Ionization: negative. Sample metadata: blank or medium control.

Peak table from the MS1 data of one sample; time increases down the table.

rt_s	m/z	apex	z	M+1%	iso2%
43	212.0095	1.6e5	-	-	-
43	242.1749	1.2e5	-	-	-
43	227.1277	1.1e5	-	-	-
43	162.0062	1.0e5	-	-	-
43	130.0938	8.4e4	-	-	-
43	254.0419	8.3e4	-	-	-
45	137.5086	1.2e5	-	-	-
45	180.5220	1.2e5	-	-	-
45	284.0522	1.0e5	-	-	-
45	262.0472	9.6e4	-	-	-
45	172.0964	8.5e4	-	-	-
47	79.9553	1.3e5	-	-	-
47	256.0363	1.1e5	-	-	-
47	112.0219	8.9e4	-	-	-
49	188.0042	1.2e5	-	-	-
49	157.9636	1.0e5	-	-	-
49	331.0306	1.0e5	-	-	-
49	124.0019	8.5e4	-	-	-
51	210.0251	1.5e5	-	-	-
51	149.0090	1.3e5	-	-	-
51	116.0239	1.1e5	-	-	-
53	172.0138	1.5e5	-	-	-
53	407.2629	1.4e5	-	-	-
53	173.0440	1.3e5	-	-	-
53	248.0314	1.2e5	-	-	-
53	170.0808	1.1e5	-	-	-
55	102.0181	1.7e5	-	-	-
55	211.0962	1.4e5	-	-	-
55	216.0151	1.3e5	-	-	-
55	291.0262	1.0e5	-	-	-
55	156.0109	1.0e5	-	-	-
57	173.9932	1.8e5	-	-	-
57	181.0242	1.4e5	-	-	-
57	295.0204	1.3e5	-	-	-
57	296.0312	1.2e5	-	-	-
57	285.2697	1.1e5	-	-	-
57	149.0593	1.1e5	-	-	-
57	227.0910	1.1e5	-	-	-
60	316.0210	1.2e5	-	-	-
60	235.0088	1.1e5	-	-	-
